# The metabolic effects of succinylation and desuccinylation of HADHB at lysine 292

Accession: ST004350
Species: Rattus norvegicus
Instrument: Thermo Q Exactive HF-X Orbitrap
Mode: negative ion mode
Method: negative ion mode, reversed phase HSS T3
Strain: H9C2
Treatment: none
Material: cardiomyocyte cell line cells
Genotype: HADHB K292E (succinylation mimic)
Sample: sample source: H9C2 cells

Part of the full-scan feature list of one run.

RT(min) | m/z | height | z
0.89 | 412.7846 | 1.7e6 | -
0.89 | 429.7029 | 1.7e6 | -
0.89 | 524.6322 | 1.5e6 | -
0.89 | 492.6533 | 1.5e6 | -
0.89 | 339.7704 | 1.2e6 | -
0.89 | 93.1621 | 1.1e6 | -
0.90 | 660.5496 | 4.8e6 | -
0.90 | 513.6495 | 4.4e6 | -
0.90 | 92.9357 | 4.1e6 | -
0.90 | 495.6526 | 3.0e6 | -
0.90 | 494.6523 | 2.7e6 | -
0.90 | 564.6325 | 2.6e6 | -
0.90 | 380.7382 | 2.5e6 | -
0.90 | 778.4592 | 2.5e6 | -
0.90 | 820.4587 | 2.4e6 | -
0.90 | 836.4309 | 2.3e6 | -
0.90 | 450.7113 | 2.3e6 | -
0.90 | 704.5296 | 2.1e6 | -
0.90 | 334.8413 | 2.1e6 | -
0.90 | 444.7207 | 2.0e6 | -
0.90 | 422.7375 | 1.8e6 | -
0.90 | 450.6644 | 1.8e6 | -
0.90 | 609.5739 | 1.7e6 | -
0.90 | 580.5981 | 1.2e6 | -
0.91 | 94.9325 | 3.6e6 | -
0.91 | 604.5881 | 3.0e6 | -
0.91 | 662.5400 | 2.9e6 | -
0.91 | 472.6567 | 1.5e6 | -
0.91 | 350.7610 | 1.5e6 | -
0.92 | 816.4619 | 2.6e6 | -
0.92 | 455.6872 | 1.6e6 | -
0.95 | 258.9134 | 5.0e6 | -
0.95 | 200.9721 | 3.8e6 | -
0.96 | 114.0551 | 6.2e6 | -
0.96 | 179.0546 | 5.8e6 | -
0.96 | 139.9837 | 5.5e6 | -
0.96 | 101.0232 | 4.5e6 | -
0.96 | 255.2320 | 3.7e6 | -
0.96 | 253.0922 | 3.3e6 | -
0.96 | 260.9762 | 3.1e6 | -
0.96 | 103.0389 | 2.4e6 | -
0.96 | 178.0059 | 2.3e6 | -
0.96 | 188.0202 | 2.2e6 | -
0.96 | 171.1017 | 2.1e6 | -
0.96 | 161.9928 | 1.9e6 | -
0.97 | 102.0550 | 6.1e6 | -
0.97 | 104.0342 | 6.0e6 | -
0.97 | 168.0422 | 5.2e6 | -
0.97 | 353.0087 | 4.3e6 | -
0.97 | 183.9619 | 3.3e6 | -
0.97 | 126.0022 | 3.1e6 | -
0.97 | 277.0330 | 3.1e6 | -
0.97 | 355.0046 | 2.5e6 | -
0.97 | 412.9630 | 2.5e6 | -
0.97 | 140.0105 | 2.5e6 | -
0.97 | 470.9241 | 2.1e6 | -
0.97 | 203.0200 | 2.1e6 | -
0.97 | 239.9245 | 1.8e6 | -
0.97 | 357.8389 | 1.5e6 | -
0.97 | 154.0614 | 1.5e6 | -
0.97 | 214.0477 | 1.1e6 | -
0.99 | 218.1029 | 6.4e6 | -
0.99 | 225.9850 | 5.1e6 | -
0.99 | 158.8455 | 3.8e6 | -
0.99 | 357.0506 | 3.5e6 | -
0.99 | 174.0874 | 3.5e6 | -
0.99 | 415.0076 | 3.0e6 | -
0.99 | 335.0682 | 2.9e6 | -
0.99 | 243.9666 | 2.6e6 | -
0.99 | 168.0274 | 2.5e6 | -
0.99 | 217.0485 | 2.5e6 | -
0.99 | 166.8328 | 2.2e6 | -
0.99 | 131.0817 | 2.2e6 | -
0.99 | 258.0566 | 2.0e6 | -
0.99 | 526.6570 | 2.0e6 | -
0.99 | 227.9828 | 1.7e6 | -
0.99 | 161.8413 | 1.6e6 | -
0.99 | 285.9420 | 1.6e6 | -
0.99 | 154.0267 | 1.5e6 | -
0.99 | 287.9864 | 1.4e6 | -
0.99 | 172.8297 | 1.4e6 | -
0.99 | 244.0218 | 1.3e6 | -
0.99 | 220.0315 | 1.3e6 | -
0.99 | 506.6296 | 1.2e6 | -
0.99 | 510.7185 | 1.1e6 | -
1.00 | 248.8625 | 5.5e6 | -
1.00 | 256.0591 | 5.5e6 | -
1.00 | 386.7610 | 5.2e6 | -
1.00 | 206.0011 | 4.4e6 | -
1.00 | 166.0379 | 4.0e6 | -
1.00 | 450.7588 | 3.6e6 | -
1.00 | 266.0037 | 2.4e6 | -
1.00 | 185.0216 | 2.4e6 | -
1.00 | 174.8390 | 2.1e6 | -
1.00 | 472.7402 | 2.1e6 | -
1.00 | 404.7321 | 1.9e6 | -
1.00 | 138.9136 | 1.5e6 | -
1.00 | 170.8323 | 1.4e6 | -
1.00 | 168.0347 | 1.2e6 | -
1.00 | 128.9768 | 1.1e6 | -
1.00 | 528.7000 | 8.2e5 | -
1.00 | 187.0182 | 7.9e5 | -
1.01 | 250.8591 | 5.4e6 | -
1.01 | 135.0290 | 5.4e6 | -
1.01 | 136.9165 | 3.8e6 | -
1.01 | 216.8805 | 3.0e6 | -
1.01 | 288.8161 | 2.6e6 | -
1.01 | 346.7735 | 2.5e6 | -
1.01 | 286.8190 | 2.4e6 | -
1.01 | 201.8009 | 2.1e6 | -
1.01 | 172.8415 | 2.0e6 | -
1.01 | 344.7780 | 2.0e6 | -
1.01 | 252.8565 | 1.9e6 | -
1.01 | 302.0648 | 1.5e6 | -
1.01 | 228.8606 | 1.4e6 | -
1.01 | 172.8984 | 1.4e6 | -
1.01 | 208.9610 | 1.2e6 | -
1.01 | 106.9796 | 1.0e6 | -
1.01 | 193.8148 | 9.6e5 | -
1.01 | 474.7375 | 9.5e5 | -
1.02 | 170.9012 | 3.2e6 | -
1.02 | 168.9428 | 2.9e6 | -
1.02 | 153.8677 | 2.6e6 | -
1.02 | 92.9201 | 2.0e6 | -
1.02 | 348.7715 | 1.7e6 | -
1.02 | 394.7972 | 1.6e6 | -
1.02 | 199.0184 | 1.6e6 | -
1.02 | 444.7207 | 1.4e6 | -
1.02 | 146.9609 | 1.4e6 | -
1.02 | 588.6559 | 1.1e6 | -
1.02 | 390.7109 | 9.8e5 | -
1.02 | 230.8583 | 7.9e5 | -
1.04 | 414.7828 | 1.4e6 | -
1.04 | 470.7431 | 1.3e6 | -
1.04 | 530.6958 | 1.0e6 | -
1.04 | 356.8237 | 1.0e6 | -
1.05 | 197.0216 | 4.7e6 | -
1.05 | 508.7172 | 1.7e6 | -
1.05 | 170.9401 | 9.7e5 | -
1.06 | 105.0180 | 3.9e6 | -
1.06 | 290.8129 | 1.0e6 | -
1.06 | 187.0967 | 8.3e5 | -
1.06 | 276.8358 | 7.4e5 | -
1.07 | 155.8644 | 1.6e6 | -
1.07 | 406.7296 | 1.2e6 | -
1.07 | 506.7215 | 1.0e6 | -
1.09 | 278.0541 | 1.6e6 | -
1.09 | 154.8684 | 9.2e5 | -
1.10 | 448.7604 | 2.8e6 | -
1.10 | 452.7566 | 1.9e6 | -
1.10 | 510.7124 | 1.5e6 | -
1.11 | 281.0538 | 6.6e6 | -
1.11 | 390.8019 | 6.2e6 | -
1.11 | 392.8003 | 6.0e6 | -
1.11 | 276.8831 | 5.3e6 | -
1.11 | 291.0478 | 3.1e6 | -
1.11 | 252.9042 | 2.3e6 | -
1.11 | 510.7619 | 2.0e6 | -
1.11 | 256.8759 | 1.6e6 | -
1.12 | 456.8442 | 6.3e6 | -
1.12 | 434.8640 | 5.5e6 | -
1.12 | 273.0380 | 4.7e6 | -
1.12 | 452.8036 | 4.4e6 | -
1.12 | 396.8427 | 3.4e6 | -
1.12 | 576.8026 | 3.2e6 | -
1.12 | 240.9758 | 2.9e6 | -
1.12 | 514.8007 | 2.9e6 | -
1.12 | 252.4900 | 2.3e6 | -
1.14 | 249.0394 | 6.0e6 | -
1.14 | 229.0112 | 4.9e6 | -
1.14 | 156.9899 | 4.0e6 | -
1.14 | 136.8908 | 3.4e6 | -
1.14 | 246.0196 | 3.4e6 | -
1.14 | 112.0391 | 3.2e6 | -
1.14 | 412.8818 | 2.8e6 | -
1.14 | 184.0195 | 2.7e6 | -
1.14 | 168.9899 | 2.3e6 | -
1.14 | 210.0282 | 2.1e6 | -
1.14 | 153.0572 | 2.0e6 | -
1.14 | 80.9623 | 1.4e6 | -
1.15 | 228.0634 | 6.3e6 | -
1.15 | 111.0075 | 6.2e6 | -
1.15 | 698.0806 | 5.6e6 | -
1.15 | 253.0919 | 5.5e6 | -
1.15 | 115.0026 | 4.7e6 | -
1.15 | 126.9970 | 4.6e6 | -
1.15 | 362.0506 | 4.0e6 | -
1.15 | 448.0107 | 3.8e6 | -
1.15 | 338.9867 | 3.7e6 | -
1.15 | 76.5182 | 3.7e6 | -
1.15 | 150.0408 | 3.6e6 | -
1.15 | 160.0602 | 3.6e6 | -
1.15 | 146.0270 | 3.4e6 | -
1.15 | 166.0171 | 3.3e6 | -
1.15 | 292.9220 | 3.2e6 | -
1.15 | 174.0401 | 2.7e6 | -
1.15 | 322.1133 | 2.7e6 | -
1.15 | 481.9760 | 2.6e6 | -
1.15 | 308.0991 | 2.5e6 | -
1.15 | 720.0591 | 2.4e6 | -
1.15 | 254.0788 | 1.9e6 | -
1.15 | 117.9275 | 1.9e6 | -
1.15 | 152.0340 | 1.5e6 | -
1.16 | 151.0249 | 6.5e6 | -
1.16 | 135.0300 | 6.2e6 | -
1.16 | 164.0113 | 5.8e6 | -
1.16 | 633.1214 | 4.7e6 | -
1.16 | 372.1035 | 4.6e6 | -
1.16 | 147.0287 | 4.4e6 | -
1.16 | 300.0254 | 4.3e6 | -
1.16 | 135.0433 | 4.3e6 | -
1.16 | 218.0390 | 4.1e6 | -
1.16 | 114.9318 | 3.5e6 | -
1.16 | 216.9183 | 3.2e6 | -
1.16 | 567.9672 | 3.2e6 | -
1.16 | 155.0454 | 2.9e6 | -
1.16 | 110.0234 | 2.5e6 | -
1.16 | 265.0314 | 2.3e6 | -
1.16 | 231.1345 | 2.2e6 | -
1.16 | 154.9195 | 1.7e6 | -
1.17 | 412.1145 | 3.7e6 | -
1.19 | 376.0663 | 4.6e6 | -
1.19 | 238.0248 | 3.7e6 | -
1.19 | 383.1137 | 2.6e6 | -
1.19 | 118.0287 | 2.6e6 | -
1.19 | 545.9799 | 2.4e6 | -
1.19 | 247.9937 | 2.4e6 | -
1.19 | 173.0082 | 1.9e6 | -
1.20 | 185.9928 | 4.4e6 | -
1.20 | 228.0012 | 4.0e6 | -
1.20 | 288.0049 | 3.2e6 | -
1.20 | 166.0631 | 2.6e6 | -
1.20 | 396.8425 | 2.1e6 | -
1.20 | 332.7982 | 1.8e6 | -
1.20 | 514.8007 | 1.7e6 | -
1.20 | 280.0595 | 1.6e6 | -
1.20 | 345.9637 | 1.5e6 | -
1.20 | 248.8631 | 1.4e6 | -
1.20 | 321.1228 | 1.2e6 | -
1.20 | 259.1293 | 9.9e5 | -
1.21 | 136.1238 | 3.8e6 | -
1.21 | 392.8002 | 2.8e6 | -
1.21 | 452.8034 | 2.7e6 | -
1.21 | 190.0711 | 2.2e6 | -
1.21 | 274.8390 | 1.6e6 | -
1.21 | 210.8413 | 1.4e6 | -
1.21 | 270.7972 | 1.4e6 | -
1.21 | 154.9170 | 1.4e6 | -
1.21 | 216.8806 | 1.2e6 | -
1.21 | 536.7850 | 1.1e6 | -
1.21 | 218.0666 | 9.6e5 | -
1.21 | 243.9662 | 8.1e5 | -
1.22 | 235.1072 | 3.1e6 | -
1.22 | 268.8011 | 1.9e6 | -
1.22 | 221.0665 | 1.8e6 | -
1.22 | 483.9815 | 1.4e6 | -
1.22 | 474.7850 | 1.2e6 | -
1.22 | 476.7811 | 9.8e5 | -
1.24 | 195.0890 | 3.9e6 | -
1.24 | 333.0942 | 2.9e6 | -
1.24 | 330.7999 | 2.6e6 | -
1.24 | 190.0420 | 2.6e6 | -
1.24 | 201.0377 | 1.7e6 | -
1.24 | 283.1628 | 1.7e6 | -
1.24 | 318.8763 | 1.5e6 | -
1.24 | 104.0342 | 1.5e6 | -
1.24 | 308.0038 | 1.3e6 | -
1.24 | 510.7619 | 1.3e6 | -
1.24 | 201.1237 | 1.1e6 | -
1.24 | 587.0264 | 1.1e6 | -
1.24 | 197.0859 | 1.0e6 | -
1.24 | 156.9165 | 9.2e5 | -
1.25 | 250.0464 | 4.1e6 | -
1.25 | 257.0896 | 2.0e6 | -
1.25 | 303.0504 | 1.9e6 | -
1.25 | 242.1006 | 1.7e6 | -
1.25 | 454.8009 | 1.5e6 | -
1.26 | 146.9823 | 4.3e6 | -
1.26 | 208.9823 | 2.1e6 | -
1.26 | 283.0873 | 2.1e6 | -
1.26 | 354.8264 | 1.2e6 | -
1.26 | 292.1404 | 1.1e6 | -
1.26 | 271.9398 | 1.0e6 | -
1.26 | 134.8642 | 7.3e5 | -
1.27 | 380.0606 | 3.2e6 | -
1.27 | 171.0269 | 3.0e6 | -
1.27 | 263.0433 | 1.5e6 | -
1.27 | 628.0551 | 1.3e6 | -
1.27 | 134.0523 | 7.9e5 | -
1.27 | 240.4844 | 7.8e5 | -
1.29 | 305.0681 | 5.3e6 | 2
1.29 | 386.7614 | 8.0e5 | -
1.30 | 612.1443 | 3.3e6 | 1
1.30 | 633.1272 | 2.1e6 | -
1.30 | 197.8076 | 1.5e6 | -
1.30 | 303.0334 | 1.4e6 | -
1.30 | 404.9996 | 1.2e6 | -
1.30 | 195.8103 | 1.0e6 | -
1.30 | 315.0029 | 9.1e5 | -
1.31 | 216.0430 | 1.4e6 | -
1.31 | 88.9869 | 8.7e5 | -
1.31 | 141.0091 | 8.1e5 | -
1.31 | 156.9318 | 7.4e5 | -
1.31 | 99.0439 | 6.9e5 | -
1.31 | 522.9528 | 6.3e5 | -
1.31 | 185.1541 | 5.6e5 | -
1.31 | 157.0133 | 5.3e5 | -
1.32 | 238.0250 | 2.0e6 | -
1.32 | 350.1080 | 1.1e6 | -
1.32 | 117.0132 | 5.0e5 | -
1.33 | 246.0163 | 5.8e6 | -
1.33 | 212.0894 | 5.2e6 | -
1.33 | 424.9756 | 1.7e6 | -
1.33 | 340.0431 | 1.2e6 | -
1.33 | 247.0388 | 1.1e6 | -
1.33 | 215.1394 | 1.0e6 | -
1.33 | 362.1023 | 9.7e5 | -
1.33 | 376.0654 | 8.6e5 | -
1.33 | 290.2069 | 7.6e5 | -
1.33 | 141.0550 | 7.6e5 | -
1.33 | 159.0653 | 7.0e5 | -
1.33 | 80.9621 | 6.9e5 | -
1.35 | 161.0444 | 5.1e6 | -
1.35 | 130.0497 | 3.5e6 | -
1.35 | 192.0328 | 1.2e6 | -
1.35 | 418.0306 | 1.1e6 | -
1.35 | 480.0281 | 8.8e5 | -
1.35 | 321.1223 | 8.3e5 | -
1.35 | 255.2167 | 7.0e5 | -
1.35 | 205.0350 | 6.6e5 | -
1.35 | 212.8387 | 6.0e5 | -
1.36 | 224.1077 | 4.7e6 | 1
1.36 | 174.0218 | 2.3e6 | -
1.36 | 144.0653 | 1.3e6 | -
1.36 | 231.9808 | 1.0e6 | -
1.36 | 96.9805 | 8.2e5 | -
1.36 | 110.8979 | 7.7e5 | -
1.36 | 115.0583 | 6.1e5 | -
1.36 | 209.9990 | 5.9e5 | -
1.37 | 305.0517 | 3.2e6 | 1
1.37 | 137.0344 | 2.1e6 | -
1.37 | 162.1078 | 1.3e6 | -
1.37 | 187.1079 | 1.2e6 | -
1.37 | 239.0591 | 9.2e5 | -
1.37 | 271.9995 | 8.9e5 | -
1.37 | 532.7426 | 5.9e5 | -
1.38 | 219.1336 | 2.1e6 | -
1.38 | 157.0766 | 1.4e6 | -
1.38 | 293.9824 | 9.7e5 | -
1.40 | 219.0763 | 4.3e6 | -
1.40 | 277.0346 | 7.6e5 | -
1.40 | 309.1087 | 6.6e5 | -
1.40 | 567.9599 | 6.6e5 | -
1.40 | 145.0861 | 5.4e5 | -
1.41 | 129.0185 | 3.3e6 | -
1.41 | 127.0026 | 1.1e6 | -
1.41 | 96.0081 | 9.1e5 | -
1.41 | 165.0181 | 6.9e5 | -
1.41 | 182.0453 | 6.9e5 | -
1.41 | 162.0477 | 5.4e5 | -
1.41 | 155.0703 | 5.1e5 | -
1.42 | 147.0653 | 1.2e6 | -
1.42 | 160.0428 | 1.1e6 | -
1.42 | 397.1825 | 1.0e6 | -
1.42 | 292.8277 | 1.0e6 | -
1.42 | 216.9877 | 9.3e5 | -
1.42 | 83.0128 | 7.5e5 | -
1.42 | 199.8044 | 5.7e5 | -
1.42 | 143.0202 | 5.2e5 | -
1.43 | 283.0681 | 3.0e6 | -
1.43 | 294.8250 | 7.9e5 | -
1.43 | 386.7614 | 7.7e5 | -
1.43 | 558.8937 | 7.4e5 | -
1.43 | 356.8247 | 6.4e5 | -
1.43 | 392.1190 | 5.7e5 | -
1.45 | 239.0771 | 3.2e6 | -
1.45 | 394.7978 | 7.2e5 | -
1.45 | 403.1111 | 6.1e5 | -
1.45 | 266.0044 | 5.0e5 | -
1.46 | 118.9682 | 4.5e6 | -
1.46 | 234.8686 | 1.8e6 | -
1.46 | 154.9191 | 1.0e6 | -
1.46 | 172.9981 | 9.2e5 | -
1.46 | 261.0081 | 8.1e5 | -
1.46 | 352.7826 | 6.1e5 | -
1.47 | 169.0609 | 1.6e6 | -
1.47 | 401.1117 | 1.5e6 | -
1.47 | 282.9577 | 1.4e6 | -
1.47 | 340.0888 | 8.6e5 | -
1.47 | 117.0740 | 6.7e5 | -
1.47 | 152.0011 | 5.9e5 | -
1.48 | 260.9760 | 2.1e6 | -
1.48 | 87.0439 | 1.7e6 | -
1.48 | 423.0934 | 1.2e6 | -
1.48 | 304.0468 | 7.9e5 | -
1.48 | 297.2429 | 6.3e5 | -
1.48 | 212.8388 | 6.0e5 | -
1.50 | 203.0487 | 5.2e6 | -
1.50 | 463.1117 | 1.5e6 | -
1.50 | 258.9134 | 1.4e6 | -
